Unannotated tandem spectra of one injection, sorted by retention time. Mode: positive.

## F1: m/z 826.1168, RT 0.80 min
188.0702 26
189.0750 3
205.0968 8
622.0294 100
623.0314 13
624.0327 2

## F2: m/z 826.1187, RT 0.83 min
146.0610 2
188.0704 31
189.0734 5
205.0964 8
540.0023 2
622.0292 100
623.0321 12
624.0336 2

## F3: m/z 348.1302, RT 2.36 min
132.0448 80
133.0469 14
193.0753 23
195.0941 36
211.0854 51
221.0691 26
239.0787 24
244.1101 52
293.1000 17
301.1262 18
311.1047 36
329.1128 22
330.1196 98
348.1295 100

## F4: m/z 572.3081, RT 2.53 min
126.0522 9
151.1078 9
176.0695 9
179.1040 10
218.1525 9
231.0972 9
233.1538 34
240.1385 9
251.1635 22
266.1577 9
269.1742 100
270.1764 13
287.1023 10
389.1810 8

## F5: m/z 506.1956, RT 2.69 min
119.0712 15
136.0730 29
150.0563 20
162.0591 18
181.0979 14
252.1036 16
254.1178 30
269.1268 71
270.1376 16
298.1071 37
315.1345 100
316.1352 14
325.1115 15
478.1971 22

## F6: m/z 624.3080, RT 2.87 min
393.9691 3
413.9755 2
455.9872 4
475.9930 3
477.9917 5
540.0067 12
541.0111 2
558.0161 5
622.0287 100

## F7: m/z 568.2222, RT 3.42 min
84.0812 3
115.0611 2
155.0802 3
160.0797 3
162.0881 2
193.0971 3
196.1109 20
197.1186 100
198.1231 11
201.1241 2
213.0989 3
227.1138 2
246.1369 3
361.0862 2

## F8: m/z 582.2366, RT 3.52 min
196.1105 3
197.1164 6
210.1281 16
211.1336 100
212.1373 12
456.2716 2

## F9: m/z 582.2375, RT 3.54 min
196.1111 2
197.1184 9
210.1271 25
211.1337 100
212.1377 16
456.2746 2

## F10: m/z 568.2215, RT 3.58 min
196.1116 22
197.1180 100
198.1210 15

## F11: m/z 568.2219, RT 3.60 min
196.1120 18
197.1179 100
198.1209 14

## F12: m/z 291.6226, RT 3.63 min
98.0558 15
106.0711 40
120.0445 6
132.0584 9
148.0383 13
183.1023 10
196.1113 36
197.1176 100
198.1233 23
210.1283 13
211.1347 36
212.1383 10
214.1218 17
215.1250 10

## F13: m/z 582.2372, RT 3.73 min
210.1279 18
211.1337 100
212.1369 16

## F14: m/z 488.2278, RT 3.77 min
86.0961 3
182.0961 29
183.1024 100
184.1092 7
187.1513 4
210.1283 5
246.1099 3
284.0979 3
317.1027 3
337.1154 3
357.2146 3
423.1997 4
439.3004 4
485.3044 12

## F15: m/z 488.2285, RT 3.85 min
182.0959 19
183.1023 100
184.1058 11
199.0962 4

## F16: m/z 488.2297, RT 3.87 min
182.0967 15
183.1024 100
184.1056 15
199.0974 10

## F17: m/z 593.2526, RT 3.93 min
196.1109 21
197.1182 100
198.1219 14

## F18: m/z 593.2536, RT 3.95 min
196.1126 19
197.1180 100
198.1211 15

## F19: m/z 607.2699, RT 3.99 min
130.0913 9
137.0585 10
159.0878 10
181.0503 10
197.1150 10
210.1308 42
211.1346 100
212.1339 17
257.1368 10
259.1291 9
317.1597 9
354.2108 13
560.6132 9
592.3298 13

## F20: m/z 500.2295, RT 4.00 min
196.1125 21
197.1181 100
198.1221 15
213.1121 5

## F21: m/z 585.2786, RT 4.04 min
120.0836 6
136.0744 4
197.1176 13
211.1367 8
249.1573 5
277.0665 4
278.1398 4
283.1180 5
296.1479 5
297.1554 15
328.1438 6
438.6659 4
583.3693 4
585.2817 100

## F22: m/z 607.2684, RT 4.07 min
197.1166 2
210.1268 19
211.1339 100
212.1361 17

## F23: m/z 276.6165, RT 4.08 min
103.0534 3
119.0736 3
137.0485 6
169.0890 5
176.0719 3
181.0893 3
182.0951 28
183.1019 100
184.1062 14
185.1071 3
196.1139 9
197.1177 27
198.1229 12
200.1046 3

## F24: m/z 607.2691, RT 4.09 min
210.1278 21
211.1336 100
212.1372 14
607.2755 2

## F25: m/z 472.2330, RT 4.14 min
182.0961 19
183.1023 100
184.1056 13

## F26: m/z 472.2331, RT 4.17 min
182.0961 24
183.1022 100
184.1064 12

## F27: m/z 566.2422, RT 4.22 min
197.1180 4
210.1274 17
211.1335 100
212.1366 15

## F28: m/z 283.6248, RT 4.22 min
119.0731 2
146.0594 2
158.0970 3
183.1062 6
195.1002 3
196.1114 27
197.1176 100
198.1226 17
199.1253 2
210.1278 5
211.1349 18
212.1413 8
214.1212 4

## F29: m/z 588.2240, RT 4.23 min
197.1191 4
210.1265 16
211.1333 100
212.1362 19
213.1427 2
462.2586 7
463.2684 2
506.2506 8
507.2496 2
570.2172 2

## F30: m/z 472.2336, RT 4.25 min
182.0963 18
183.1023 100
184.1059 13

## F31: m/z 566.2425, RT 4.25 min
195.1010 5
196.1093 3
197.1193 4
210.1281 23
211.1339 100
212.1378 16
277.0748 8

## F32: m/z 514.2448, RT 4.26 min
196.1117 3
197.1188 15
198.1221 2
210.1268 24
211.1335 100
212.1369 12

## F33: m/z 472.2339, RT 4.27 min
182.0959 21
183.1023 100
184.1056 12

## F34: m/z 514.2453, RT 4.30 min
183.1013 3
196.1101 3
197.1188 7
210.0923 3
210.1275 17
211.0971 13
211.1335 100
212.1022 2
212.1363 13
227.1295 3
481.2061 2

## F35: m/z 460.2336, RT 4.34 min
182.0950 3
183.1035 5
194.1215 2
196.1126 31
197.1182 100
198.1220 14
199.1302 2
344.1969 2
445.2557 4
458.3283 3

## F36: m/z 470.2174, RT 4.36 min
139.0497 2
159.1179 2
182.0956 15
183.1026 100
184.1044 15
303.0500 13
304.0526 3

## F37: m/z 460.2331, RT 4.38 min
182.0970 7
183.1019 21
184.1044 3
196.1120 23
197.1179 100
198.1214 17

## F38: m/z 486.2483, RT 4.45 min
196.1115 13
197.1178 100
198.1210 14

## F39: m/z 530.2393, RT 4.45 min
110.0740 4
156.0777 2
182.0950 5
183.1023 26
184.0828 4
189.1296 3
197.1195 27
198.1205 9
224.1056 18
225.1130 100
226.1184 10
313.1295 3
528.2993 3
528.3392 4

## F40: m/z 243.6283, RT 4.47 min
132.1029 6
163.0633 5
166.0759 8
167.0739 3
169.0870 5
180.0793 3
181.0887 5
182.0960 32
183.1020 100
184.1060 16
196.1113 10
197.1183 44
198.1254 8
199.1272 3

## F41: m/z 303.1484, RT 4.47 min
91.0534 5
110.0540 3
119.0752 5
120.0797 6
144.0815 4
180.1012 3
196.1134 29
197.1182 100
198.1219 10
210.1298 23
211.1344 74
212.1389 20
230.1570 8
286.1559 5

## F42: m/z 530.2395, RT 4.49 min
182.0952 6
183.1025 40
184.0874 8
224.1067 20
225.1133 100
226.1168 20
241.1445 2
527.2978 4

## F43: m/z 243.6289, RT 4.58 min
91.0484 7
99.0624 8
116.0500 6
144.0442 11
163.0629 5
172.0391 24
181.0886 8
182.0964 36
183.1022 100
184.1063 17
196.1118 24
197.1185 85
198.1222 20
200.1044 10

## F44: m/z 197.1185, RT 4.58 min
129.0707 7
153.0685 11
154.0772 26
155.0836 73
156.0859 13
165.0724 6
166.0751 11
167.0829 11
180.0801 12
181.0863 56
182.0938 54
183.0923 7
195.1016 18
197.1188 100

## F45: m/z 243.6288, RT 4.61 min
99.0617 7
144.0438 6
166.0741 6
169.0898 7
172.0383 17
181.0879 5
182.0957 45
183.1022 100
184.1076 11
195.1065 5
196.1112 19
197.1181 81
198.1216 16
200.1050 8

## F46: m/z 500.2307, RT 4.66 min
183.1031 9
184.0873 6
197.1186 2
210.0919 19
211.0983 100
212.1009 13

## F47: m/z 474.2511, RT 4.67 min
133.1031 4
143.0826 5
159.1131 5
183.1048 19
189.1613 6
196.1122 29
197.1194 100
198.1237 16
211.1018 11
211.1341 18
212.1360 5
459.2294 11
463.2381 4
474.2531 54

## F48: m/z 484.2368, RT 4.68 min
196.1130 20
197.1190 100
198.1221 10

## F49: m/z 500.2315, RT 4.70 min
196.1128 4
197.1191 30
198.1229 4
210.1283 12
211.0995 2
211.1349 100
212.1382 17
485.2443 2

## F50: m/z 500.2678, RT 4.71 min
196.1130 5
197.1193 34
198.1229 5
210.1287 14
211.1349 100
212.1383 16
485.2438 2
500.2672 26

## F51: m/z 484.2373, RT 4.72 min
196.1130 30
197.1190 100
198.1218 15
447.2448 2

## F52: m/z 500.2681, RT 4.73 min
196.1131 11
197.1193 42
198.1232 6
210.1287 24
211.0995 5
211.1352 100
212.1385 15
500.2677 19

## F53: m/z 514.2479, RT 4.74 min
182.0977 10
183.1033 34
184.0884 7
211.1361 2
224.1082 21
225.1145 100
226.1163 14

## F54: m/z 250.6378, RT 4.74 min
103.0558 3
106.0711 3
121.0872 4
162.0586 3
167.1009 3
182.0982 3
183.1002 3
195.1124 3
196.1128 36
197.1195 100
198.1230 17
204.0964 3
211.1333 15
217.0819 3

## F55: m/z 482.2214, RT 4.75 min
196.1129 29
197.1191 100
198.1233 11
357.1616 3
358.1667 4

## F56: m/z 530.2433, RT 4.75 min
182.0973 10
183.1034 31
184.0886 7
185.0919 3
224.1080 21
225.1144 100
226.1180 18
240.1033 3
241.1106 13
242.1112 2

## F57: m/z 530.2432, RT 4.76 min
182.0977 12
183.1035 31
184.0914 6
196.1128 3
197.1188 6
198.1241 3
199.0981 5
224.1102 24
225.1149 100
226.1188 18
240.1042 6
241.1101 21
242.1144 5
527.2982 4

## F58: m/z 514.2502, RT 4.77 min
182.0988 7
183.1041 34
184.0882 7
184.1090 8
185.1345 4
197.1191 14
198.1246 4
211.1331 14
212.1326 4
224.1098 18
225.1147 100
226.1191 11
439.2968 4
457.3074 5

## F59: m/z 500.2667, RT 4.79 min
196.1137 4
197.1199 11
210.1293 11
211.1000 7
211.1357 100
212.1390 15
500.2688 6

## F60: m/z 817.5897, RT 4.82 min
159.1180 5
161.1338 2
173.1337 2
313.2191 3
319.2457 3
337.2560 11
338.2589 3
343.2663 3
355.2663 100
356.2695 25
357.2723 3
373.2771 53
374.2802 15
391.2867 2

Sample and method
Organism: Mus musculus
Mass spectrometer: impact
Material: caecum tissue
Health: healthy
Extract: methanol-water (1:1)
Method: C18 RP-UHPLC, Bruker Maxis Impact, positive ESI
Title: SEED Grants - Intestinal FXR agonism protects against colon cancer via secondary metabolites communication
